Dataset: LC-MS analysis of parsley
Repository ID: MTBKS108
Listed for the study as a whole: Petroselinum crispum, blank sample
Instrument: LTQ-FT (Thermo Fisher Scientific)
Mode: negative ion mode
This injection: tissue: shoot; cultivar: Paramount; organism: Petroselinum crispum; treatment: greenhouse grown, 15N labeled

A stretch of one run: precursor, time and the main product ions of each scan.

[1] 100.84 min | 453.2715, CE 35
Abundant, over 33%: 407.3158 435.3582 | Less abundant, 8 to 33%: 391.4570 408.9417 | Low abundance, up to 8%: 395.3793 393.4357 351.4133 417.3643 367.3194 389.3522 411.3487 390.3193

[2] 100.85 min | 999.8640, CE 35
Abundant, over 33%: 982.7083 | Less abundant, 8 to 33%: 983.8689 745.2472 862.9207 813.2687 941.5356 804.5369 830.6368 956.5808 669.2571 508.6208 376.1060 | Low abundance, up to 8%: 560.2350 295.1764

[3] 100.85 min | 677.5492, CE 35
Abundant, over 33%: 631.2521 659.6813 613.1130 615.6441 633.7195 | Less abundant, 8 to 33%: 659.0527 555.3600 619.5203 573.0877 632.6066 537.3878 617.5363 593.1180 641.5967

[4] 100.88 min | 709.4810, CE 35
Abundant, over 33%: 279.2880 | Less abundant, 8 to 33%: 280.2608 447.2372 | Low abundance, up to 8%: 691.6277 448.2769 692.5601 429.3276 665.6505 649.4564

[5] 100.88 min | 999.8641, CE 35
Abundant, over 33%: 982.9645 868.3540 982.1228 | Less abundant, 8 to 33%: 846.2200 668.4821 921.7036 861.7407 920.5542 | Low abundance, up to 8%: 724.3621 772.6515 671.4277 391.8301 692.7028 983.6110

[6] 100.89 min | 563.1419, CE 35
Abundant, over 33%: 269.0298 | Less abundant, 8 to 33%: 431.2218 | Low abundance, up to 8%: 519.5784 311.0269 545.5157 443.2086 413.1073 543.0886 517.8466 544.4160 501.3715 503.6028 475.3216 461.4112

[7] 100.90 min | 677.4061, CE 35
Abundant, over 33%: 659.6396 660.6469 633.6638 615.6735 | Less abundant, 8 to 33%: 634.6996 632.2570 619.7639 616.7107 593.1591 | Low abundance, up to 8%: 641.4755 617.9670 618.8796 631.1393 509.6143

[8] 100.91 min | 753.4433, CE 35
Abundant, over 33%: 707.1906 | Less abundant, 8 to 33%: 735.5188 706.5842 277.2110 | Low abundance, up to 8%: 734.6446 429.1115 693.7783 447.1489 605.2182 513.0411 733.0539 699.7750 670.3422 708.8897

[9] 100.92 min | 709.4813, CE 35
Abundant, over 33%: 279.2490 | Less abundant, 8 to 33%: 280.3088 447.2933 | Low abundance, up to 8%: 691.5342 448.3216 649.6061 429.3165 650.5594 692.5839

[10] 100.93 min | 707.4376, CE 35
Abundant, over 33%: 277.2438 689.6321 429.2658 211.1674 | Less abundant, 8 to 33%: 647.6694 447.1868 688.5818 513.1344 663.6925 662.8968 645.5839 648.6842 670.7656 | Low abundance, up to 8%: 646.8140

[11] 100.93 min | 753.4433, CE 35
Abundant, over 33%: 701.5829 737.4724 719.2912 736.5573 708.1144 709.1141 | Less abundant, 8 to 33%: 535.4645 710.9505 675.7036 711.8167 681.0971 609.2365 713.9700 694.9181

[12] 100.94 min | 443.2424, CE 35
Abundant, over 33%: 425.4514 387.4100 382.4522 293.0314 381.4258 399.4281 | Less abundant, 8 to 33%: 380.3284 369.2497 247.0977 385.2899 353.2126 397.2562 389.3568 415.4966

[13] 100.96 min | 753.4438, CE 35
Abundant, over 33%: 707.1682 | Less abundant, 8 to 33%: 734.8503 735.6951 691.3620 | Low abundance, up to 8%: 465.3724 693.7822 549.5676 429.2241 721.4186 277.3249 447.2277 411.4642 717.1323 692.8517

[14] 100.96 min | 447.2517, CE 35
Abundant, over 33%: 279.2535 | Low abundance, up to 8%: 429.3478

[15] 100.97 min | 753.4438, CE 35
Abundant, over 33%: 708.2829 735.6466 | Less abundant, 8 to 33%: 736.6652 707.1990 694.7498 695.6971 717.6092 448.3168 677.8838 693.6576 562.3774 | Low abundance, up to 8%: 709.8362 718.4348 595.3837

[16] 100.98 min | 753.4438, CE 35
Abundant, over 33%: 701.5757 736.5559 | Less abundant, 8 to 33%: 535.6450 709.2635 737.5233 718.7558 708.1432 651.6135 565.4238 710.6673 595.4612 663.2957 695.5444 611.6091

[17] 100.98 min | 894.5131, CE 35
Abundant, over 33%: 876.3517 833.9328 830.9514 834.8427 815.7073 549.8049 600.4172 832.0660 749.5740 848.2289 732.3223 | Less abundant, 8 to 33%: 806.6301 707.8626 562.7818

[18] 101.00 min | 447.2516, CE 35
Abundant, over 33%: 279.2121 | Low abundance, up to 8%: 429.2707

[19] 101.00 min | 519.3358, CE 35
Abundant, over 33%: 501.3989 503.3954 475.3632 502.4296 | Less abundant, 8 to 33%: 504.4851 265.0177 476.3583 | Low abundance, up to 8%: 463.4254 265.9853 477.4872 465.5253 457.5148 473.3328 459.4529

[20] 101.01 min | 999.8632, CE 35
Abundant, over 33%: 983.6638 | Less abundant, 8 to 33%: 442.5355 385.1345 693.7095 470.1592 757.5675 984.5911 870.1403 464.2739 731.3046 | Low abundance, up to 8%: 915.6116 955.7733 941.7897 425.4624

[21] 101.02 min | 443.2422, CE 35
Abundant, over 33%: 424.7558 425.4031 387.2986 382.3953 292.9097 383.3668 399.3391 389.3806 381.4091 369.4465 | Less abundant, 8 to 33%: 385.2322 407.1687 243.0302 305.2735

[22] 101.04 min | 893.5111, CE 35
Abundant, over 33%: 833.5312 875.7152 874.7700 849.8013 561.2460 747.7030 715.6974 787.7640 553.6572 847.1765 845.6472 643.5948 873.1754 804.9286

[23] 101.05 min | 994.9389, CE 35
Abundant, over 33%: 974.8630 977.5283 766.2185 628.0406 976.4082 723.2713 978.2262 724.4215 684.6578 904.4349 954.7834 730.7984 | Less abundant, 8 to 33%: 806.2975 537.1216

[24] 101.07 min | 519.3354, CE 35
Abundant, over 33%: 501.3214 502.4191 503.4026 475.3749 | Less abundant, 8 to 33%: 504.3542 264.9980 476.3216 | Low abundance, up to 8%: 465.4326 463.3965 266.1475 499.3682 477.3912 371.3549 459.4383

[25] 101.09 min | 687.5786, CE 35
Abundant, over 33%: 642.7075 | Less abundant, 8 to 33%: 644.2710 642.0892 670.3909 | Low abundance, up to 8%: 671.5247 652.5524 544.9662 384.3770 656.4785 416.2902 515.6815 589.4740 623.9811 433.4464

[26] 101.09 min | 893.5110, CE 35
Abundant, over 33%: 874.7142 875.8681 634.0510 848.8153 847.5164 705.4604 | Less abundant, 8 to 33%: 679.1571 819.8738 849.6068 833.7723 832.5949 831.4399 733.2876 535.5635

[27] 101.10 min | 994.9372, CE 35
Abundant, over 33%: 977.7207 962.5309 976.6573 978.7490 | Less abundant, 8 to 33%: 650.4845 719.3710 649.6544 586.6936 948.3226 723.5540 528.9023 975.0380 678.2267 304.8980

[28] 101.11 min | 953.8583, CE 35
Abundant, over 33%: 937.7442 699.6049 | Low abundance, up to 8%: 938.3789 719.6448 853.6891 698.4777

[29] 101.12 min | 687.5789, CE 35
Abundant, over 33%: 641.6516 | Less abundant, 8 to 33%: 669.3608 643.0573 | Low abundance, up to 8%: 643.8108 281.1207 653.6292 627.1950 255.0885 545.1735 666.9349 485.2873 353.3864 551.4722 619.4319

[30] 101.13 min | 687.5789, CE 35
Abundant, over 33%: 642.6190 | Less abundant, 8 to 33%: 670.5649 669.9621 643.9807 605.1013 | Low abundance, up to 8%: 641.4575 627.9395 672.7440 600.7402 671.2827 581.0325 628.9328 582.3349 536.8887

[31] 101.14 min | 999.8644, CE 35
Abundant, over 33%: 983.5414 | Less abundant, 8 to 33%: 689.2413 984.5088 981.6128 937.3646 929.9888 925.3472 | Low abundance, up to 8%: 641.5607 958.3053 904.1818 654.4382 699.4971 599.7974 957.5106

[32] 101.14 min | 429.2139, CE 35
Abundant, over 33%: 411.3965 410.4769 | Less abundant, 8 to 33%: 393.3226 414.3755 176.0142 143.8421 396.4086 158.8622 160.9094 | Low abundance, up to 8%: 176.9544 369.3272 161.9710 395.7886 394.3539

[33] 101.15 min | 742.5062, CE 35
Abundant, over 33%: 412.2764 | Less abundant, 8 to 33%: 724.5159 | Low abundance, up to 8%: 394.3929 410.3535 698.9267 397.4401 698.0543

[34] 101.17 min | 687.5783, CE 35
Abundant, over 33%: 641.5840 | Less abundant, 8 to 33%: 643.3846 | Low abundance, up to 8%: 669.6248 281.2704 651.3738 642.6658 255.2598 643.9892 453.4838 671.5702 549.6082 423.2700 599.4739 391.2606

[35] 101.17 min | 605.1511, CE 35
Abundant, over 33%: 269.0249 563.2595 545.1265 473.2667 | Low abundance, up to 8%: 587.5388 311.2238 443.2231 561.5562 455.1020 586.6984 431.2311 253.0244

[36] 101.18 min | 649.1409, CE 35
Abundant, over 33%: 605.5594 631.6266 587.6476 630.7452 594.5241 | Less abundant, 8 to 33%: 604.5875 633.4345 589.1827 603.6326 613.4331 591.5983 | Low abundance, up to 8%: 593.4249 586.5889 395.2683

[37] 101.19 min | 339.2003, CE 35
Abundant, over 33%: 183.0014 184.0580 321.3332 295.2667 | Less abundant, 8 to 33%: 271.2703 275.3336 197.0707 279.2967 320.6832 | Low abundance, up to 8%: 297.2619 323.1476 253.1255 293.2304 239.1058

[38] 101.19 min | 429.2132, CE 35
Abundant, over 33%: 411.3147 | Less abundant, 8 to 33%: 414.2275 393.3780 143.9447 158.8872 160.9805 | Low abundance, up to 8%: 385.1890 366.3876 177.0347 396.2973 175.9119 354.3304 162.0115 409.2634

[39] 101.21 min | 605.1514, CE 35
Abundant, over 33%: 269.0934 563.2034 545.1660 473.0989 | Low abundance, up to 8%: 587.6646 443.2234 561.5834 311.2012 455.2089 586.6727 405.1005 543.7122 560.5705 401.2110

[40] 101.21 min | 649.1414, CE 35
Abundant, over 33%: 605.0374 631.7344 | Less abundant, 8 to 33%: 587.6900 603.6568 605.7189 594.4809 631.1006 587.0049 630.2352 591.5082 613.0668 593.4590 633.5976 596.9467

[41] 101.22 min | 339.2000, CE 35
Abundant, over 33%: 182.9556 183.9931 321.2437 295.2984 | Less abundant, 8 to 33%: 271.2860 277.2372 | Low abundance, up to 8%: 297.2221 323.1773 169.9182 197.1057 281.1608 238.9520 225.1733 267.1555

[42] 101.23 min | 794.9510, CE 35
Abundant, over 33%: 730.9667 748.5439 | Less abundant, 8 to 33%: 710.4432 776.6205 | Low abundance, up to 8%: 538.5471 777.6436 537.3958 706.3625 464.1938 750.6547 601.6340 513.3140 775.1862 709.6044

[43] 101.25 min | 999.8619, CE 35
Abundant, over 33%: 981.6416 982.5758 980.9680 | Less abundant, 8 to 33%: 985.5082 938.0580 727.9470 775.7908 | Low abundance, up to 8%: 952.2289 474.9222 586.9921 885.8470 942.2637 955.4417 919.9713

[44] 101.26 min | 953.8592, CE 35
Abundant, over 33%: 699.6646 937.8113 | Low abundance, up to 8%: 893.4992 910.0612 885.9221 849.7243 935.5710 684.3115 938.5408

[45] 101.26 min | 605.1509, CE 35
Abundant, over 33%: 270.1429 269.1088 564.2136 546.2513 561.6035 | Less abundant, 8 to 33%: 587.5649 474.2441 545.4302 562.5206 473.1993 588.4493 444.3418 563.4952 543.5764

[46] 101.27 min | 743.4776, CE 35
Abundant, over 33%: 412.2552 | Less abundant, 8 to 33%: 507.2836 413.2794 724.5196 | Low abundance, up to 8%: 725.5214 255.1774 279.3401 277.2527 597.4034 483.2438 707.2332 727.5983 415.1585 497.5490

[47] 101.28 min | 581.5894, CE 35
Abundant, over 33%: 563.4636 | Less abundant, 8 to 33%: 537.3525 523.3597 519.5718 564.4943 535.4877 521.5701 507.4169 547.5649 527.4817 | Low abundance, up to 8%: 545.1011 281.0106 477.3445 520.8580

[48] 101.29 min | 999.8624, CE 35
Abundant, over 33%: 981.4240 | Less abundant, 8 to 33%: 982.6281 956.1736 925.2312 749.6891 | Low abundance, up to 8%: 933.6351 685.2941 671.4683 728.4962 308.2805 752.5468 773.4846 938.0933 924.3490

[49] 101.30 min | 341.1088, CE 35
Abundant, over 33%: 323.2625 279.3500 179.0446 297.2556 | Less abundant, 8 to 33%: 184.0909 325.1356 185.0805 295.1310 183.1378 305.1193 322.1497 112.9473 143.0045 118.9392

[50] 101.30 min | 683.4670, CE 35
Abundant, over 33%: 277.1953 664.7968 255.2850 | Less abundant, 8 to 33%: 665.7072 623.3928 638.7271 647.3301 625.6577 423.3755 465.2722 639.4786 | Low abundance, up to 8%: 655.5318 637.5985 611.4750

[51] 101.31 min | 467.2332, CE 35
Abundant, over 33%: 449.3442 | Less abundant, 8 to 33%: 450.2273 405.4645 | Low abundance, up to 8%: 451.2946 421.4184 422.7876 431.2278 407.3175 409.2549

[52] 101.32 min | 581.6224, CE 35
Abundant, over 33%: 563.5306 | Less abundant, 8 to 33%: 537.4290 521.5831 545.3840 535.3694 523.5193 493.4116 381.0438 564.4455 562.8920 507.3425 | Low abundance, up to 8%: 281.0374 547.6305 477.4370

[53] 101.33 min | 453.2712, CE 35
Abundant, over 33%: 407.3251 | Less abundant, 8 to 33%: 435.3589 391.3488 409.4142 395.3389 | Low abundance, up to 8%: 417.5000 408.4430 389.3160 379.3700 373.3720 423.3994

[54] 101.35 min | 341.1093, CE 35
Abundant, over 33%: 323.2718 179.0193 297.3282 | Less abundant, 8 to 33%: 325.0032 184.0275 295.3059 185.0910 183.0051 143.0858 112.8549 305.2618 161.0287 278.6895 281.2819

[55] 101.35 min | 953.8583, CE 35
Abundant, over 33%: 938.9744 700.7061 | Less abundant, 8 to 33%: 699.5918 938.2114 | Low abundance, up to 8%: 917.8604 880.5477 868.0768 894.7684 869.0505 862.5292 669.0413

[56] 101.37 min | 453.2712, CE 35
Abundant, over 33%: 407.3321 | Less abundant, 8 to 33%: 391.4690 395.4570 409.4857 | Low abundance, up to 8%: 434.8100 393.4586 417.4576 389.4602 365.3765

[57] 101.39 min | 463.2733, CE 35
Abundant, over 33%: 447.3343 445.3714 | Less abundant, 8 to 33%: 448.2971 209.0449 | Low abundance, up to 8%: 419.4021 403.3586 417.3996 443.0824 210.0211

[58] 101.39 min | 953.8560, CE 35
Abundant, over 33%: 939.0526 700.7202 938.4216 699.4816 | Low abundance, up to 8%: 912.0588 919.9486 624.7125 913.0196 936.0911 630.3026

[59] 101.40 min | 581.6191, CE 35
Abundant, over 33%: 563.5225 | Less abundant, 8 to 33%: 537.3988 519.6025 521.5638 523.4184 535.4717 547.5009 564.4553 | Low abundance, up to 8%: 493.3024 551.6077 545.5105 507.5087 381.2306 465.5679

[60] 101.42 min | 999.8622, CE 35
Abundant, over 33%: 982.5986 983.5135 | Less abundant, 8 to 33%: 920.8973 404.2997 719.1113 941.5613 514.6015 956.6289 924.9650 645.5557 893.0059 957.2404 961.1514 890.5840

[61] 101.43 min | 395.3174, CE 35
Abundant, over 33%: 379.3238 | Less abundant, 8 to 33%: 353.2672 | Low abundance, up to 8%: 337.3981 377.2423 361.3918 367.4508 380.2887 377.8483 355.2824 353.9986 356.1676 323.2486 311.3787 325.2776

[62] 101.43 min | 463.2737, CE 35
Abundant, over 33%: 447.3499 445.2930 | Less abundant, 8 to 33%: 448.4348 446.3252 208.9882 | Low abundance, up to 8%: 419.3825 209.9935 403.4704 443.2051

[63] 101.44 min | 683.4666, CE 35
Abundant, over 33%: 277.3187 665.6240 | Less abundant, 8 to 33%: 664.5667 423.4196 623.5035 647.4431 668.7357 622.8560 279.1719 667.6525 609.5889 620.8994 637.2234 431.2514

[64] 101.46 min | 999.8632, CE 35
Abundant, over 33%: 982.6987 | Less abundant, 8 to 33%: 956.9539 710.9967 853.4489 791.0095 691.7884 | Low abundance, up to 8%: 962.3586 955.1218 868.7136 860.6666 722.1671 753.1177 766.1663 983.5203

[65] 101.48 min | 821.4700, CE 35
Abundant, over 33%: 775.2443 | Less abundant, 8 to 33%: 802.7594 803.5207 760.8021 | Low abundance, up to 8%: 763.5125 761.7527 249.0864 549.6949 491.2831 677.3116 443.2642 758.6595 717.6423 786.6989

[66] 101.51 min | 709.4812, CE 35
Abundant, over 33%: 279.2020 | Less abundant, 8 to 33%: 280.2719 447.2429 | Low abundance, up to 8%: 691.5065 448.2656 692.4741 429.2601 665.6609

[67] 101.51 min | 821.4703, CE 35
Abundant, over 33%: 775.2322 | Less abundant, 8 to 33%: 802.5547 803.6441 677.3487 774.4606 445.2086 | Low abundance, up to 8%: 760.9001 777.8592 761.7650 543.2845 777.0152 759.6688 537.5341 731.7886

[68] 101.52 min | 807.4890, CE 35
Abundant, over 33%: 789.6799 790.6650 | Less abundant, 8 to 33%: 762.2103 748.9763 478.2934 731.6862 537.1465 774.0377 747.8583 728.7825 521.6517 481.7894 745.7976 538.4936

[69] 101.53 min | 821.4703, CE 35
Abundant, over 33%: 776.1727 803.8821 | Less abundant, 8 to 33%: 786.4714 804.7440 763.6779 | Low abundance, up to 8%: 761.7471 762.8770 764.5292 677.4944 691.6565 631.7362 520.5812 768.1229 733.9514

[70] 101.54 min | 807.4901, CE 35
Abundant, over 33%: 789.6569 760.9350 788.7015 761.6459 | Less abundant, 8 to 33%: 746.9312 745.0059 747.7324 762.8289 771.6841 745.8676 778.9324 606.8203 759.3227 775.6599

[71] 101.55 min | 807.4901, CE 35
Abundant, over 33%: 789.5811 790.5499 | Less abundant, 8 to 33%: 748.6658 747.6524 777.7859 762.2803 734.4664 707.5402 663.4808 749.6551 507.7368 750.8409 764.7089 551.3403

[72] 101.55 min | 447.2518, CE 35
Abundant, over 33%: 279.2760 | Low abundance, up to 8%: 429.3406 403.3793

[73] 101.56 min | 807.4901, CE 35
Abundant, over 33%: 791.5128 790.6003 765.3137 777.4109 | Less abundant, 8 to 33%: 748.6928 773.1537 746.6436 721.7059 619.6661 605.4497 327.3875 639.5772 437.6630 407.3293

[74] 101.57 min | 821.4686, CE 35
Abundant, over 33%: 776.3591 803.7776 804.7765 | Less abundant, 8 to 33%: 761.7021 786.2578 762.9485 763.8533 777.3779 653.4109 679.8603 787.2941 635.7711 | Low abundance, up to 8%: 775.5707 783.9232

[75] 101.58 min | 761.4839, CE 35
Abundant, over 33%: 743.6572 717.7222 | Less abundant, 8 to 33%: 699.6806 507.3333 745.5120 744.5724 716.7182 740.9832 485.1831 715.4996 746.5836 508.3721 249.2533 703.0339

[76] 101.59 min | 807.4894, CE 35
Abundant, over 33%: 791.6248 790.8040 763.5699 748.7187 | Less abundant, 8 to 33%: 788.9745 777.3506 549.3738 764.7989 639.0712 749.5623 521.5364 747.6265 707.7853 523.2497

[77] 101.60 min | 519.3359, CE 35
Abundant, over 33%: 501.3701 503.3347 475.3552 | Less abundant, 8 to 33%: 502.4033 504.4364 265.0426 476.3500 | Low abundance, up to 8%: 266.0793 463.3331 465.4029 477.4328 478.4537 447.5281 457.3248

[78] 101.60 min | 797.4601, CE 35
Abundant, over 33%: 751.5555 779.5477 778.6017 753.7955 | Less abundant, 8 to 33%: 761.5780 737.1953 484.8597 563.2330 733.2662 711.7176 293.3398 645.3052 720.5726 564.6940

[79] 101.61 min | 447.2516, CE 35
Abundant, over 33%: 279.3505 | Low abundance, up to 8%: 429.3247 403.4176 389.2437

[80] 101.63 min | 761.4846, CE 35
Abundant, over 33%: 743.6765 | Less abundant, 8 to 33%: 699.6208 716.8983 717.6828 507.2591 715.5762 745.7061 293.2650 741.0806 703.6312 275.3451 742.4656 | Low abundance, up to 8%: 508.3272 510.4636

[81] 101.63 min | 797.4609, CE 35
Abundant, over 33%: 751.5596 779.5408 737.4371 778.6828 | Less abundant, 8 to 33%: 777.0997 761.6589 597.4533 681.3337 249.1906 739.7578 733.0778 718.5391 465.1136 690.5430

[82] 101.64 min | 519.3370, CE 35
Abundant, over 33%: 501.4073 503.3366 475.3202 502.3959 | Less abundant, 8 to 33%: 504.3924 265.0961 476.2870 | Low abundance, up to 8%: 266.1702 477.4136 463.3159 465.3603 459.3044 491.2910

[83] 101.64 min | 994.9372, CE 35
Abundant, over 33%: 976.5510 977.3000 978.1484 | Less abundant, 8 to 33%: 936.6400 566.1178 933.4038 857.8646 664.4017 597.3868 788.3186 766.4419 480.3724 556.1637 563.5536

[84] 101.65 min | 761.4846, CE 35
Abundant, over 33%: 743.7464 744.7104 717.7089 699.6320 | Less abundant, 8 to 33%: 742.8511 718.6968 716.6541 509.5903 746.8087 702.8235 715.5988 700.8223 745.7874 701.8828

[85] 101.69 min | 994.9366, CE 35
Abundant, over 33%: 849.7748 641.2365 664.6282 976.7554 974.8687 724.6352 681.5480 683.3381 608.3045 780.4268 726.0457 609.3752 | Less abundant, 8 to 33%: 948.2239

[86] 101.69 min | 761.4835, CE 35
Abundant, over 33%: 743.6494 744.6339 717.8022 699.8546 700.9396 | Less abundant, 8 to 33%: 507.4554 746.6063 745.7841 508.4026 716.5991 718.7834 381.1879 742.5049 701.7217

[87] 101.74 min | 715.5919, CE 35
Abundant, over 33%: 699.6225 461.4029 | Low abundance, up to 8%: 697.6140 669.4724 671.3860 655.8256

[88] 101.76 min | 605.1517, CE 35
Abundant, over 33%: 269.0846 563.1718 545.1666 473.1329 | Less abundant, 8 to 33%: 587.5742 561.5572 | Low abundance, up to 8%: 311.0681 455.1330 443.2662 560.1838 586.4684 405.0089 543.6695 531.4881

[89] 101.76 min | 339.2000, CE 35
Abundant, over 33%: 182.9991 184.0147 295.3176 321.3398 | Less abundant, 8 to 33%: 275.1641 277.3264 279.3298 | Low abundance, up to 8%: 320.0916 294.1390 169.9528 197.0537 185.0825 297.1597 309.1460

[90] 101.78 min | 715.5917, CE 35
Abundant, over 33%: 699.5836 461.3658 | Low abundance, up to 8%: 697.5668 671.5684 654.9612 669.2592 679.2591 462.3543

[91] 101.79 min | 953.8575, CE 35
Abundant, over 33%: 937.8336 699.6242 | Low abundance, up to 8%: 912.5516 936.5566
